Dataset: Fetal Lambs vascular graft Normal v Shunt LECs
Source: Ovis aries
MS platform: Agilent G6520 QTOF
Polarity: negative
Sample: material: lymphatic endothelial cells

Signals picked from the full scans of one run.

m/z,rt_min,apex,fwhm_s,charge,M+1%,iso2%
337.235,4.26,9.8e2,8,-,-,-
342.964,4.26,9.0e2,12,-,-,-
396.845,4.26,8.5e2,9,-,-,-
367.243,4.27,1.2e3,14,-,-,-
243.968,4.29,1.4e3,27,-,-,-
208.068,4.29,1.1e3,11,-,-,-
363.012,4.29,8.1e2,9,-,-,-
1036.071,4.29,7.9e2,57,-,-,-
414.819,4.32,1.1e3,21,-,-,-
264.927,4.32,8.9e2,30,-,-,-
209.066,4.34,1.4e3,14,-,-,-
1186.148,4.34,8.3e2,67,-,-,-
242.078,4.36,8.5e2,9,-,-,-
426.835,4.36,8.3e2,6,-,-,-
256.901,4.37,1.1e3,21,-,-,-
258.917,4.39,8.8e2,20,-,-,-
173.960,4.39,8.0e2,12,-,-,-
252.903,4.41,1.7e3,227,-,-,-
406.864,4.41,1.0e3,70,-,-,-
134.875,4.41,9.8e2,38,-,-,-
486.944,4.41,8.4e2,25,-,-,-
222.027,4.41,8.0e2,10,-,-,-
202.031,4.42,1.2e3,25,-,-,-
184.960,4.42,1.1e3,30,-,-,-
220.927,4.42,9.2e2,13,-,-,-
1176.235,4.42,9.1e2,157,-,-,-
440.853,4.44,8.2e2,11,-,-,-
438.855,4.46,1.5e3,125,-,-,-
436.862,4.46,1.3e3,37,-,-,-
412.839,4.46,1.2e3,20,-,-,-
232.926,4.46,1.1e3,15,-,-,-
156.954,4.46,1.0e3,18,-,-,-
186.965,4.46,9.3e2,25,-,-,-
242.219,4.47,1.3e3,32,-,-,-
339.204,4.47,1.3e3,26,-,-,-
352.228,4.47,1.0e3,20,-,-,-
1042.030,4.47,8.9e2,92,-,-,-
544.955,4.47,8.6e2,10,-,-,-
295.227,4.49,1.6e3,22,-,-,-
286.974,4.49,8.8e2,9,-,-,-
299.256,4.49,8.0e2,18,-,-,-
498.878,4.51,9.4e2,5,-,-,-
380.973,4.51,8.7e2,11,-,-,-
177.041,4.52,1.1e3,44,-,-,-
997.017,4.54,1.6e3,13,-,-,-
122.968,4.54,1.4e3,53,-,-,-
440.856,4.54,1.0e3,11,-,-,-
302.222,4.56,1.3e3,22,-,-,-
278.943,4.56,1.2e3,16,-,-,-
402.975,4.56,9.7e2,28,-,-,-
176.982,4.56,9.3e2,5,-,-,-
396.216,4.56,9.3e2,57,-,-,-
396.844,4.56,9.0e2,7,-,-,-
416.811,4.56,8.4e2,21,-,-,-
337.233,4.57,1.3e3,23,-,-,-
230.986,4.57,1.3e3,65,-,-,-
196.875,4.57,1.3e3,29,-,-,-
339.211,4.57,1.3e3,26,-,-,-
342.960,4.57,9.7e2,30,-,-,-
304.986,4.59,1.6e3,28,-,-,-
121.032,4.59,1.5e3,91,-,-,-
319.230,4.59,1.4e3,46,-,-,-
188.940,4.59,1.2e3,29,-,-,-
218.928,4.59,1.0e3,19,-,-,-
1040.041,4.61,1.2e3,19,-,-,-
218.926,4.62,1.2e3,46,-,-,-
256.899,4.62,1.1e3,12,-,-,-
293.189,4.62,9.4e2,6,-,-,-
152.036,4.62,9.0e2,13,-,-,-
253.218,4.64,9.4e2,10,-,-,-
894.958,4.64,8.2e2,22,-,-,-
285.100,4.66,1.4e3,23,-,-,-
436.863,4.66,1.3e3,18,-,-,-
161.001,4.66,1.0e3,14,-,-,-
414.823,4.66,9.1e2,19,-,-,-
434.877,4.66,8.7e2,17,-,-,-
280.988,4.67,1.3e3,12,-,-,-
164.998,4.67,1.2e3,10,-,-,-
1008.023,4.67,1.0e3,41,-,-,-
470.883,4.67,9.8e2,5,-,-,-
277.203,4.69,1.0e3,8,-,-,-
420.864,4.69,8.8e2,27,-,-,-
241.975,4.69,8.5e2,11,-,-,-
468.895,4.69,8.4e2,14,-,-,-
303.991,4.69,8.2e2,48,-,-,-
293.193,4.69,8.1e2,9,-,-,-
278.946,4.71,1.4e3,41,-,-,-
203.020,4.71,1.3e3,8,-,-,-
445.201,4.71,1.3e3,15,-,-,-
202.027,4.71,1.2e3,5,-,-,-
293.182,4.71,1.2e3,14,-,-,-
249.152,4.71,9.2e2,19,-,-,-
262.931,4.71,8.6e2,58,-,-,-
194.883,4.72,1.6e3,49,-,-,-
170.832,4.72,1.4e3,86,-,-,-
422.852,4.72,1.0e3,5,-,-,-
186.967,4.72,8.2e2,13,-,-,-
496.883,4.72,8.0e2,36,-,-,-
192.882,4.74,1.6e3,187,-,-,-
330.978,4.74,9.7e2,25,-,-,-
134.974,4.74,8.1e2,19,-,-,-
223.022,4.74,7.9e2,44,-,-,-
317.245,4.77,8.6e2,18,-,-,-
436.861,4.79,1.2e3,21,-,-,-
143.021,4.79,9.2e2,11,-,-,-
445.191,4.81,1.3e3,13,-,-,-
174.958,4.81,1.1e3,8,-,-,-
176.983,4.81,9.6e2,30,-,-,-
416.815,4.81,8.1e2,11,-,-,-
352.854,4.81,8.1e2,9,-,-,-
256.899,4.82,1.2e3,63,-,-,-
180.993,4.82,1.0e3,11,-,-,-
196.880,4.82,9.5e2,13,-,-,-
293.190,4.84,8.8e2,10,-,-,-
396.221,4.84,8.5e2,18,-,-,-
396.838,4.84,7.9e2,17,-,-,-
305.222,4.86,1.6e3,16,-,-,-
197.017,4.86,9.8e2,6,-,-,-
243.969,4.87,1.4e3,98,-,-,-
208.069,4.87,1.3e3,89,-,-,-
315.232,4.87,1.0e3,18,-,-,-
426.836,4.87,9.5e2,48,-,-,-
285.098,4.89,1.2e3,14,-,-,-
230.983,4.89,1.2e3,17,-,-,-
235.180,4.89,1.0e3,34,-,-,-
202.986,4.91,1.7e3,7,-,-,-
170.835,4.91,1.3e3,15,-,-,-
434.864,4.91,1.1e3,8,-,-,-
174.955,4.91,1.0e3,9,-,-,-
342.963,4.91,8.7e2,7,-,-,-
254.901,4.92,1.7e3,39,-,-,-
202.031,4.92,1.1e3,44,-,-,-
440.853,4.92,8.4e2,35,-,-,-
323.009,4.94,1.3e3,11,-,-,-
412.844,4.96,1.2e3,6,-,-,-
286.974,4.96,8.0e2,8,-,-,-
410.852,4.97,1.6e3,40,-,-,-
249.974,4.97,1.1e3,29,-,-,-
399.223,4.97,8.0e2,19,-,-,-
448.888,4.99,7.9e2,9,-,-,-
414.808,5.01,1.2e3,9,-,-,-
269.234,5.01,9.3e2,12,-,-,-
235.180,5.02,9.4e2,21,-,-,-
180.999,5.02,8.5e2,10,-,-,-
235.178,5.04,9.0e2,8,-,-,-
605.997,5.06,1.6e3,86,-,-,-
969.002,5.06,1.1e3,36,-,-,-
544.969,5.06,9.3e2,12,-,-,-
186.968,5.06,8.7e2,9,-,-,-
271.084,5.06,8.0e2,34,-,-,-
305.225,5.07,1.6e3,23,-,-,-
420.869,5.07,9.1e2,10,-,-,-
498.875,5.07,8.4e2,51,-,-,-
222.028,5.07,8.2e2,10,-,-,-
184.959,5.11,1.1e3,26,-,-,-
317.212,5.11,8.9e2,21,-,-,-
247.057,5.12,1.3e3,24,-,-,-
173.958,5.12,8.8e2,51,-,-,-
426.832,5.12,8.1e2,8,-,-,-
396.840,5.14,9.4e2,45,-,-,-
138.942,5.14,8.2e2,20,-,-,-
323.010,5.16,1.2e3,17,-,-,-
277.195,5.16,1.1e3,8,-,-,-
396.214,5.16,9.9e2,33,-,-,-
241.974,5.16,8.0e2,30,-,-,-
116.072,5.17,1.3e3,89,-,-,-
445.204,5.17,1.1e3,6,-,-,-
161.001,5.17,1.1e3,10,-,-,-
164.999,5.17,1.0e3,11,-,-,-
339.200,5.17,1.0e3,83,-,-,-
130.991,5.19,1.3e3,36,-,-,-
412.837,5.19,1.0e3,14,-,-,-
200.173,5.19,9.9e2,34,-,-,-
156.953,5.19,8.9e2,7,-,-,-
223.022,5.19,8.0e2,11,-,-,-
285.103,5.21,1.0e3,6,-,-,-
243.966,5.22,1.1e3,16,-,-,-
408.855,5.22,1.1e3,10,1,37,-
295.226,5.22,1.0e3,14,-,-,-
174.953,5.22,9.8e2,40,-,-,-
194.986,5.22,9.6e2,18,-,-,-
342.956,5.22,8.0e2,15,-,-,-
297.179,5.24,1.5e3,9,-,-,-
341.103,5.24,1.1e3,7,-,-,-
969.005,5.24,1.1e3,25,-,-,-
395.189,5.26,9.1e2,22,-,-,-
170.832,5.27,1.5e3,291,-,-,-
183.003,5.27,1.1e3,21,-,-,-
361.007,5.29,1.1e3,22,-,-,-
867.011,5.29,1.0e3,18,-,-,-
249.154,5.29,9.9e2,17,-,-,-
424.838,5.31,1.1e3,41,-,-,-
414.822,5.31,1.0e3,5,-,-,-
254.899,5.32,1.7e3,25,-,-,-
158.918,5.32,9.4e2,59,-,-,-
269.242,5.32,9.4e2,11,-,-,-
470.887,5.32,9.2e2,22,-,-,-
380.969,5.32,8.1e2,11,-,-,-
280.994,5.36,1.3e3,10,-,-,-
196.879,5.36,8.8e2,20,-,-,-
176.987,5.36,8.6e2,17,-,-,-
185.153,5.37,1.4e3,58,-,-,-
230.985,5.37,1.1e3,18,-,-,-
194.992,5.37,9.0e2,5,-,-,-
165.000,5.37,8.7e2,7,-,-,-
182.964,5.39,1.5e3,54,-,-,-
278.943,5.39,9.2e2,12,-,-,-
293.182,5.41,1.2e3,17,-,-,-
436.860,5.41,1.2e3,36,-,-,-
323.007,5.42,9.4e2,9,-,-,-
304.988,5.44,1.4e3,79,-,-,-
194.886,5.44,1.2e3,6,-,-,-
203.020,5.46,1.2e3,17,-,-,-
186.966,5.46,1.0e3,29,-,-,-
297.240,5.47,1.3e3,33,-,-,-
780.029,5.47,1.1e3,50,-,-,-
426.835,5.47,9.1e2,18,-,-,-
544.962,5.47,8.2e2,6,-,-,-
297.183,5.49,1.6e3,29,1,29,-
247.052,5.49,1.3e3,5,-,-,-
1040.038,5.49,1.3e3,155,-,-,-
319.230,5.51,1.2e3,25,-,-,-
277.199,5.51,9.8e2,10,-,-,-
180.861,5.51,9.0e2,59,-,-,-
161.002,5.51,8.2e2,12,-,-,-
280.986,5.54,1.1e3,20,-,-,-
254.902,5.56,1.7e3,22,-,-,-
201.112,5.56,1.4e3,45,-,-,-
247.056,5.56,1.2e3,18,-,-,-
1032.982,5.56,9.0e2,27,-,-,-
236.004,5.56,8.5e2,30,-,-,-
184.961,5.57,1.2e3,124,-,-,-
241.972,5.57,8.8e2,44,-,-,-
422.843,5.59,1.2e3,58,-,-,-
130.994,5.59,1.0e3,6,-,-,-
218.931,5.59,8.5e2,12,-,-,-
410.852,5.61,1.5e3,39,1,27,-
323.010,5.61,1.2e3,26,-,-,-
412.839,5.61,1.2e3,36,-,-,-
164.998,5.61,9.7e2,5,-,-,-
222.029,5.61,8.0e2,9,-,-,-
194.984,5.62,8.2e2,10,-,-,-
352.848,5.62,8.1e2,18,-,-,-
241.216,5.64,1.3e3,33,-,-,-
258.915,5.64,8.0e2,14,-,-,-
165.005,5.66,1.0e3,13,-,-,-
361.016,5.66,9.5e2,7,-,-,-
365.018,5.66,8.5e2,72,-,-,-
311.171,5.69,1.5e3,23,-,-,-
250.020,5.69,8.4e2,13,-,-,-
218.926,5.71,1.0e3,29,-,-,-
293.185,5.71,1.0e3,14,-,-,-
299.204,5.72,1.5e3,15,-,-,-
445.185,5.72,1.1e3,26,-,-,-
216.926,5.72,9.7e2,16,-,-,-
164.999,5.72,9.5e2,9,-,-,-
177.041,5.72,8.9e2,14,-,-,-
127.000,5.74,8.6e2,25,-,-,-
351.227,5.74,8.0e2,29,-,-,-
342.959,5.74,7.9e2,23,-,-,-
232.924,5.76,1.7e3,88,-,-,-
285.100,5.76,1.2e3,52,-,-,-
180.994,5.76,1.1e3,8,-,-,-
176.982,5.77,9.1e2,8,-,-,-
426.839,5.77,7.9e2,9,-,-,-
276.947,5.79,1.4e3,51,-,-,-
984.993,5.79,1.3e3,96,-,-,-
414.822,5.79,9.0e2,7,-,-,-
121.032,5.81,1.6e3,11,-,-,-
194.885,5.81,1.6e3,10,-,-,-
807.990,5.81,1.1e3,182,-,-,-
277.203,5.81,1.1e3,14,-,-,-
230.984,5.81,1.0e3,8,-,-,-
424.838,5.81,9.7e2,7,-,-,-
160.916,5.81,8.2e2,56,-,-,-
280.236,5.82,1.6e3,48,-,-,-
406.863,5.82,9.5e2,53,-,-,-
361.011,5.84,9.1e2,14,-,-,-
216.923,5.87,8.6e2,9,-,-,-
138.942,5.87,8.1e2,18,-,-,-
196.876,5.89,1.2e3,18,-,-,-
180.998,5.89,1.1e3,10,-,-,-
218.930,5.89,8.6e2,13,-,-,-
247.054,5.91,1.4e3,9,-,-,-
269.246,5.91,9.7e2,53,-,-,-
136.872,5.92,1.3e3,158,-,-,-
293.185,5.92,1.2e3,19,-,-,-
256.896,5.92,1.0e3,9,-,-,-
278.947,5.92,8.7e2,9,-,-,-
249.975,5.94,1.3e3,51,-,-,-
258.920,5.94,8.0e2,7,-,-,-
434.874,5.96,1.0e3,37,-,-,-
138.019,5.99,1.6e3,39,-,-,-
323.013,5.99,1.2e3,40,-,-,-
319.230,5.99,1.2e3,27,-,-,-
280.985,5.99,1.2e3,7,-,-,-
436.863,5.99,1.0e3,24,-,-,-
249.150,5.99,8.9e2,9,-,-,-
156.955,5.99,8.3e2,19,-,-,-
295.228,6.01,9.2e2,37,-,-,-
250.019,6.01,8.5e2,7,-,-,-
271.171,6.01,8.2e2,9,-,-,-
256.900,6.04,1.2e3,19,-,-,-
176.927,6.04,9.0e2,11,-,-,-
286.975,6.04,8.2e2,67,-,-,-
178.863,6.04,8.1e2,15,-,-,-
315.251,6.04,7.9e2,45,-,-,-
134.976,6.06,8.9e2,6,-,-,-
396.843,6.06,8.3e2,13,-,-,-
173.958,6.07,8.8e2,53,-,-,-
416.807,6.07,8.0e2,20,-,-,-
194.884,6.09,1.5e3,10,-,-,-
295.224,6.12,9.1e2,13,-,-,-
297.243,6.12,8.9e2,37,-,-,-
161.002,6.12,8.8e2,28,-,-,-
121.034,6.14,1.3e3,15,-,-,-
691.968,6.14,1.1e3,9,-,-,-
1016.997,6.14,9.7e2,19,-,-,-
202.029,6.16,1.4e3,37,-,-,-
335.222,6.16,1.1e3,69,-,-,-
218.925,6.16,1.1e3,24,-,-,-
156.955,6.16,9.0e2,8,-,-,-
189.000,6.16,8.8e2,23,-,-,-
342.957,6.16,8.6e2,25,-,-,-
420.856,6.16,8.0e2,11,-,-,-
181.003,6.17,1.2e3,9,-,-,-
208.072,6.17,1.0e3,11,-,-,-
247.055,6.22,1.4e3,49,-,-,-
278.943,6.22,1.4e3,52,-,-,-
130.992,6.22,1.2e3,58,-,-,-
424.839,6.22,1.1e3,22,-,-,-
156.951,6.24,9.7e2,19,-,-,-
243.967,6.26,1.4e3,43,-,-,-
172.830,6.26,1.3e3,57,-,-,-
249.974,6.26,1.2e3,11,-,-,-
293.185,6.26,1.1e3,11,-,-,-
134.875,6.26,1.1e3,91,-,-,-
222.025,6.26,9.4e2,26,-,-,-
196.878,6.27,1.1e3,27,-,-,-
253.024,6.27,9.0e2,15,-,-,-
208.071,6.29,1.1e3,21,-,-,-
271.170,6.29,8.4e2,14,-,-,-
388.815,6.29,7.9e2,17,-,-,-
280.988,6.31,1.2e3,10,-,-,-
176.929,6.31,8.7e2,14,-,-,-
297.152,6.31,8.2e2,14,-,-,-
241.214,6.32,1.4e3,9,-,-,-
319.229,6.32,1.2e3,14,-,-,-
176.984,6.32,1.0e3,8,-,-,-
194.987,6.32,9.7e2,22,-,-,-
406.864,6.32,8.5e2,41,-,-,-
342.961,6.34,9.3e2,14,-,-,-
158.919,6.34,9.0e2,65,-,-,-
173.961,6.34,8.5e2,45,-,-,-
498.878,6.34,8.0e2,33,-,-,-
410.854,6.36,1.5e3,14,-,-,-
256.899,6.36,1.2e3,18,-,-,-
396.218,6.36,1.0e3,58,-,-,-
426.838,6.36,9.9e2,14,-,-,-
402.972,6.36,8.4e2,15,-,-,-
201.112,6.37,1.5e3,51,-,-,-
276.946,6.37,1.5e3,23,-,-,-
438.859,6.37,1.2e3,18,-,-,-
984.991,6.37,1.2e3,14,-,-,-
436.858,6.37,1.2e3,18,-,-,-
194.885,6.39,1.5e3,10,-,-,-
422.850,6.39,1.0e3,31,-,-,-
165.001,6.41,1.1e3,53,-,-,-
434.878,6.41,8.0e2,16,-,-,-
1036.067,6.41,7.9e2,102,-,-,-
882.998,6.42,1.2e3,35,-,-,-
361.015,6.42,9.8e2,10,-,-,-
365.017,6.42,9.0e2,18,-,-,-
277.203,6.44,1.1e3,20,-,-,-
235.180,6.44,1.0e3,58,-,-,-
295.227,6.47,1.1e3,21,-,-,-
230.983,6.49,1.1e3,17,-,-,-
323.008,6.52,1.1e3,16,-,-,-
414.820,6.54,1.0e3,22,-,-,-
209.005,6.54,8.3e2,50,-,-,-
258.916,6.54,8.1e2,34,-,-,-
293.183,6.56,9.6e2,9,-,-,-
339.199,6.57,1.1e3,25,-,-,-
196.877,6.59,1.2e3,41,-,-,-
406.868,6.59,9.4e2,9,-,-,-
176.929,6.59,8.0e2,15,-,-,-
443.247,6.59,8.0e2,20,-,-,-
181.001,6.61,9.6e2,13,-,-,-
194.935,6.62,1.5e3,41,-,-,-
985.003,6.62,1.1e3,11,-,-,-
424.838,6.62,9.8e2,15,-,-,-
422.844,6.62,9.5e2,10,-,-,-
468.894,6.62,8.0e2,22,-,-,-
410.853,6.64,1.6e3,22,-,-,-
257.151,6.64,1.4e3,9,-,-,-
256.899,6.64,1.2e3,21,-,-,-
177.038,6.64,1.1e3,7,-,-,-
295.233,6.64,9.2e2,10,-,-,-
394.842,6.64,8.2e2,6,-,-,-
304.988,6.66,1.6e3,27,-,-,-
